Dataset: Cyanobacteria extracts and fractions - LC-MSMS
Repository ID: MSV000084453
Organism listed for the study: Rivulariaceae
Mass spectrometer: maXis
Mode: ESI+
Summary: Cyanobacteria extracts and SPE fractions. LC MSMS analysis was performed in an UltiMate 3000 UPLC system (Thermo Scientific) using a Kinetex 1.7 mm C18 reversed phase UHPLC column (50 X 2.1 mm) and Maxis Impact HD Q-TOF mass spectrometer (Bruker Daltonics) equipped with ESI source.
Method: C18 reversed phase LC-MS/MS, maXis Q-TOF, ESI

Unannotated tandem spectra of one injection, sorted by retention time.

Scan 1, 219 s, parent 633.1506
strong (>30%): 633.1541
medium (5-30%): 448.8417 609.5609 622.0246

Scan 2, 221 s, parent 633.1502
strong (>30%): 633.1460
weak (<5%): 338.8043 350.8696 416.8056

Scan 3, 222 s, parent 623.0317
strong (>30%): 477.9847 540.0040 623.0311
medium (5-30%): 393.9635 413.9713 415.9670 455.9821 475.9901 541.0066 558.0152

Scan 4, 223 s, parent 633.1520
strong (>30%): 633.1503
medium (5-30%): 99.9582 622.0347
weak (<5%): 154.9599 274.9792 356.0152 412.8037 526.8404

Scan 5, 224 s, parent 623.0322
strong (>30%): 477.9853 540.0046 623.0319
medium (5-30%): 393.9631 413.9698 415.9648 455.9827 475.9900 541.0062 558.0152

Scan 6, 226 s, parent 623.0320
strong (>30%): 477.9854 540.0038 558.0152 623.0325
medium (5-30%): 331.9434 393.9631 413.9713 415.9658 455.9830 475.9888

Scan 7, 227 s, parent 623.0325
strong (>30%): 477.9858 540.0037 623.0323
medium (5-30%): 331.9437 393.9630 415.9669 455.9821 475.9901 541.0074 558.0147

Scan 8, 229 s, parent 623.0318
strong (>30%): 477.9857 540.0036 558.0158 623.0316
medium (5-30%): 393.9623 413.9697 415.9657 455.9817 475.9897 541.0054

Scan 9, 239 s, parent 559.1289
strong (>30%): 559.1268
medium (5-30%): 256.9035 321.2148 417.3301 454.9736

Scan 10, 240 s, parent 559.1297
strong (>30%): 559.1285
medium (5-30%): 224.9271 232.9099 288.9059 394.8789 443.1574

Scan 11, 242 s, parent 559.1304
strong (>30%): 559.1305
medium (5-30%): 80.9125 400.9818
weak (<5%): 220.9129 348.8953 354.8925 389.1837 432.4377

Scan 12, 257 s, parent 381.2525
strong (>30%): 171.0415 381.2519
medium (5-30%): 173.0544 331.2075 339.1839
weak (<5%): 157.0616 304.1566 335.9355

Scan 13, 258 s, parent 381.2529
strong (>30%): 171.0412 381.2541
medium (5-30%): 115.9290 132.9616 173.0541 188.8979 218.9720 311.9462 313.1953 339.1829

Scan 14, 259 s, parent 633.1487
strong (>30%): 633.1489
medium (5-30%): 136.9478 269.0136 310.9247 354.8788

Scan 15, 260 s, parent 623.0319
strong (>30%): 477.9848 540.0041 623.0318
medium (5-30%): 331.9449 393.9639 413.9692 415.9639 455.9828 475.9892 558.0145

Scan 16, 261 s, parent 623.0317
strong (>30%): 477.9858 540.0042 623.0318
medium (5-30%): 331.9435 393.9621 413.9702 415.9668 455.9823 475.9901 558.0145

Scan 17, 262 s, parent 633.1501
strong (>30%): 633.1494
medium (5-30%): 188.8986 214.9055 214.9956 455.1634

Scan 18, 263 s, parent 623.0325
strong (>30%): 477.9855 540.0038 623.0314
medium (5-30%): 393.9626 413.9697 415.9655 455.9824 475.9892 541.0085 558.0146

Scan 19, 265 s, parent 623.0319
strong (>30%): 477.9855 540.0043 623.0316
medium (5-30%): 331.9431 393.9619 413.9696 415.9651 455.9818 475.9889 558.0163

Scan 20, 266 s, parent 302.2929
strong (>30%): 302.2933
medium (5-30%): 88.0416 106.0548 284.2820
weak (<5%): 102.0600 130.9740 157.0855 162.8972 260.2734 285.2836

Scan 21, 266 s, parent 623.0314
strong (>30%): 477.9846 540.0040 623.0323
medium (5-30%): 393.9633 413.9696 415.9656 455.9800 475.9898 541.0077 558.0154

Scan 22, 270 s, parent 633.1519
strong (>30%): 633.1507
medium (5-30%): 504.8694
weak (<5%): 493.8487

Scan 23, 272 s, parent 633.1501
strong (>30%): 633.1498
medium (5-30%): 57.6101 188.8926 622.0328

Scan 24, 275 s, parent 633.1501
strong (>30%): 633.1503
medium (5-30%): 495.9647
weak (<5%): 149.8849 499.0706

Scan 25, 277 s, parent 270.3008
strong (>30%): 270.3009
medium (5-30%): 184.1849 186.2017 187.2051
weak (<5%): 102.0946 133.0167 150.9152 154.9640 158.9043 186.1761

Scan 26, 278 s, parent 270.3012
strong (>30%): 186.2002 270.3009
weak (<5%): 85.0650 102.0959 131.0563 170.9316 184.1855 187.2031 188.9461

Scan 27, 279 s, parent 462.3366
strong (>30%): 104.0755 462.3376
medium (5-30%): 132.0745
weak (<5%): 105.0782 133.0782

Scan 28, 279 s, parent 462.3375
strong (>30%): 104.0759 462.3372
medium (5-30%): 105.0787 132.0741
weak (<5%): 252.1284

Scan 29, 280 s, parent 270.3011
strong (>30%): 270.3007
medium (5-30%): 186.2003 187.2047
weak (<5%): 85.0662 102.0952 170.9308 184.1863

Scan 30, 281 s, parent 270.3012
strong (>30%): 186.2007 270.3008
weak (<5%): 98.9477 102.0953 136.9460 170.9371 184.1852 187.2039 226.2330

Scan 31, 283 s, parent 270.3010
strong (>30%): 186.2007 270.3008
weak (<5%): 84.9234 85.0660 102.0957 132.9006 148.9845 184.1841 187.2045 226.2323

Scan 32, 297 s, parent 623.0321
strong (>30%): 477.9852 540.0042 558.0144 623.0314
medium (5-30%): 393.9646 413.9698 415.9666 455.9828 475.9893 541.0067

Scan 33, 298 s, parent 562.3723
strong (>30%): 104.0758 562.3718
medium (5-30%): 132.0740 178.0851 559.1237
weak (<5%): 86.0615 105.0797 560.1288

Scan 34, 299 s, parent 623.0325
strong (>30%): 477.9853 540.0035 558.0150 623.0319
medium (5-30%): 331.9438 393.9634 413.9699 415.9654 455.9831 475.9890

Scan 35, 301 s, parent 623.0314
strong (>30%): 477.9850 540.0034 558.0149 623.0314
medium (5-30%): 393.9624 413.9691 415.9648 455.9824 475.9892 541.0059

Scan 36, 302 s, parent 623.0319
strong (>30%): 477.9850 540.0042 623.0316
medium (5-30%): 331.9436 393.9640 413.9691 415.9655 455.9818 475.9895 558.0150

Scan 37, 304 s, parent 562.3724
strong (>30%): 104.0759 562.3721
medium (5-30%): 132.0745
weak (<5%): 105.0792 133.0770

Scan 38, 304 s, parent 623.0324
strong (>30%): 477.9855 540.0040 623.0316
medium (5-30%): 393.9639 413.9703 415.9662 455.9823 475.9911 541.0094 558.0154

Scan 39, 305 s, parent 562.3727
strong (>30%): 104.0761 562.3718
medium (5-30%): 132.0745 560.1309
weak (<5%): 72.9934 86.0623 105.0788 133.0778 559.1321

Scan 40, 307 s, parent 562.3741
strong (>30%): 104.0760 562.3707
medium (5-30%): 105.0793 132.0743 559.1324 560.1297
weak (<5%): 145.0735 178.0845 366.8698 424.8322

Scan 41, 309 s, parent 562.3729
strong (>30%): 104.0754 132.0735 559.1273 560.1309 562.3751
medium (5-30%): 72.9937
weak (<5%): 198.9697

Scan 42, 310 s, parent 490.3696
strong (>30%): 104.0758 490.3702
medium (5-30%): 105.0785 132.0746 178.0856
weak (<5%): 133.0784 252.1271

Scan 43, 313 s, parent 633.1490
strong (>30%): 633.1514
medium (5-30%): 301.8958 320.8958 351.0927 496.0523 622.0203

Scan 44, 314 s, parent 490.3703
strong (>30%): 104.0758 132.0748 490.3700
weak (<5%): 86.0634 105.0783 133.0780 178.0896 297.1430

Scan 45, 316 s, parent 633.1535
strong (>30%): 633.1501
medium (5-30%): 90.9430 352.8404 403.1827 406.9343 436.7909

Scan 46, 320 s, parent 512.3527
strong (>30%): 453.2776
medium (5-30%): 331.2073 409.2486 454.2811 455.2794 472.3578
weak (<5%): 104.0762 353.2548 490.3704

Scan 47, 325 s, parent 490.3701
strong (>30%): 104.0758 490.3699
medium (5-30%): 132.0744
weak (<5%): 105.0790 133.0782

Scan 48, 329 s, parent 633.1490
strong (>30%): 633.1518
medium (5-30%): 128.9257 240.8625 301.1256 347.9553

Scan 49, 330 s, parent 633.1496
strong (>30%): 633.1486
medium (5-30%): 301.1344 362.8789 426.8211 522.9490 579.2207

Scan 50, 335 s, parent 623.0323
strong (>30%): 477.9844 540.0037 558.0150 623.0311
medium (5-30%): 393.9625 413.9705 415.9664 455.9825 475.9889 541.0057

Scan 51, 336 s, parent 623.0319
strong (>30%): 477.9848 540.0035 558.0155 623.0321
medium (5-30%): 331.9435 393.9636 413.9712 415.9652 455.9829 475.9887

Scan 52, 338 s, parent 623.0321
strong (>30%): 477.9855 540.0040 623.0315
medium (5-30%): 331.9427 393.9629 413.9691 415.9655 455.9818 475.9902 558.0158

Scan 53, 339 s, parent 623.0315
strong (>30%): 477.9850 540.0042 623.0314
medium (5-30%): 331.9432 393.9629 413.9702 415.9653 455.9829 475.9902 558.0151

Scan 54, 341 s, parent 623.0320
strong (>30%): 477.9850 540.0041 623.0316
medium (5-30%): 331.9422 393.9639 413.9695 415.9659 455.9813 475.9900 558.0159

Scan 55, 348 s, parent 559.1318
strong (>30%): 559.1300
weak (<5%): 437.8705

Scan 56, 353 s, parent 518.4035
strong (>30%): 104.0757 518.4017
medium (5-30%): 132.0745 178.0864
weak (<5%): 105.0800 148.9893 167.0338 222.9480

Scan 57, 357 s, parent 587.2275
strong (>30%): 587.2285
medium (5-30%): 482.2011 483.2146 484.2205 511.2108 512.2123 527.2047 543.2382
weak (<5%): 455.2195 456.2228

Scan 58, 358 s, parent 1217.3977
strong (>30%): 549.1769 550.1771 591.1855 609.1977 610.2001
medium (5-30%): 532.1730 533.1783 551.1740 592.1915 611.2000

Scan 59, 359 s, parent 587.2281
strong (>30%): 587.2277
medium (5-30%): 482.2095 483.2134 484.2184 511.2122 512.2098 527.2037 528.2084 543.2384 544.2427

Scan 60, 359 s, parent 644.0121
strong (>30%): 104.0759 642.4398
medium (5-30%): 123.0493 132.0738 252.1323 304.9003 644.0095
weak (<5%): 558.0292
